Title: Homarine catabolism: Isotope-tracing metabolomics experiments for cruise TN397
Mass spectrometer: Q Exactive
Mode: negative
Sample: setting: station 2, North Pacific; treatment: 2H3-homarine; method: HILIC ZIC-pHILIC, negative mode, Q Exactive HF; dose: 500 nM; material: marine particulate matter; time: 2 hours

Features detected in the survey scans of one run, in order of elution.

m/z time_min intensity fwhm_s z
128.0456 24.07 7.1e4 21 -
184.0722 24.07 5.0e4 10 -
162.0778 24.07 4.6e4 33 -
110.0369 24.07 4.4e4 12 -
61.0024 24.08 1.6e5 5 -
116.0343 24.08 1.1e5 32 -
61.0366 24.08 5.6e4 7 -
119.0353 24.10 5.7e4 61 -
147.0556 24.10 4.8e4 16 -
84.0444 24.10 4.6e4 22 -
135.9817 24.10 4.6e4 22 -
207.0884 24.12 5.1e4 15 -
140.0456 24.18 4.0e5 15 -
176.0573 24.18 6.4e4 30 -
200.0573 24.18 5.8e4 57 -
61.0087 24.19 1.5e5 9 -
89.9797 24.19 1.4e5 37 -
207.9531 24.19 4.8e4 19 -
61.0269 24.22 7.9e4 32 -
117.0032 24.22 5.0e4 42 -
129.0547 24.24 8.9e4 73 -
117.0295 24.24 5.9e4 66 -
169.0612 24.24 4.5e4 46 -
100.0222 24.25 4.5e4 31 -
75.0188 24.27 4.6e4 26 -
107.0357 24.30 5.8e5 4 -
61.0175 24.30 2.5e5 6 -
88.0393 24.32 8.0e4 73 -
114.0380 24.32 4.4e4 9 -
85.0032 24.33 3.9e5 34 -
166.0252 24.33 6.7e4 25 -
108.0212 24.33 5.0e4 9 -
157.0612 24.33 4.8e4 18 -
61.0358 24.36 1.2e5 12 -
199.0621 24.36 4.9e4 27 -
61.9961 24.39 5.0e5 10 -
169.0612 24.39 5.1e4 36 -
213.0733 24.39 4.4e4 7 -
61.0174 24.41 3.0e5 6 -
163.0506 24.41 6.8e4 55 -
206.0681 24.41 6.2e4 6 -
164.9388 24.41 5.0e4 52 -
147.0555 24.41 4.9e4 16 -
80.0131 24.41 4.7e4 12 -
208.9494 24.41 4.6e4 24 -
81.0447 24.42 5.2e5 18 -
141.0296 24.42 2.2e5 73 -
209.0678 24.42 6.9e4 24 -
207.0884 24.42 6.5e4 18 -
153.0410 24.42 4.6e4 21 -
93.0195 24.44 6.1e4 70 -
131.0453 24.44 4.5e4 25 -
214.0803 24.44 4.4e4 25 -
61.0366 24.47 7.0e4 16 -
222.9299 24.47 4.6e4 7 -
154.0250 24.49 8.5e4 20 -
121.0033 24.49 6.2e4 38 -
139.0617 24.49 4.5e4 13 -
118.0037 24.49 4.4e4 15 -
99.0270 24.50 9.2e4 59 -
126.0663 24.50 4.9e4 11 -
103.0290 24.50 4.8e4 9 -
99.0439 24.50 4.4e4 6 -
196.0724 24.52 5.5e4 56 -
76.9902 24.53 5.6e5 4 -
61.0089 24.53 1.5e5 18 -
114.0298 24.53 6.0e4 40 -
61.0175 24.55 2.9e5 9 -
110.0237 24.55 2.7e5 74 -
164.0651 24.55 6.2e4 6 -
127.0391 24.55 5.6e4 10 -
61.0267 24.56 6.9e4 9 -
119.0604 24.58 4.9e4 8 -
76.9901 24.59 5.4e5 4 -
126.0299 24.59 2.1e5 73 -
89.0134 24.59 1.4e5 64 -
124.0143 24.59 9.9e4 61 -
140.0345 24.59 6.1e4 78 -
135.0384 24.59 6.0e4 80 -
117.0547 24.59 5.6e4 16 -
207.0521 24.59 4.5e4 19 -
88.0029 24.61 2.6e5 81 -
127.0139 24.61 1.3e5 44 -
106.0158 24.63 5.0e4 14 -
149.9619 24.64 6.8e4 143 -
151.0505 24.66 1.9e5 57 -
96.0192 24.66 1.4e5 68 -
61.0088 24.66 1.4e5 14 -
66.0166 24.66 5.8e4 8 -
137.0347 24.67 5.4e5 77 -
93.0083 24.67 4.9e5 18 -
82.0399 24.67 4.8e5 61 -
114.0186 24.67 4.7e5 79 -
119.0241 24.67 4.4e5 80 -
123.0190 24.67 3.9e5 78 -
139.0504 24.67 3.2e5 77 -
101.0345 24.67 2.6e5 80 -
120.0193 24.67 2.4e5 77 -
100.0393 24.67 2.4e5 61 -
128.0344 24.67 1.9e5 77 -
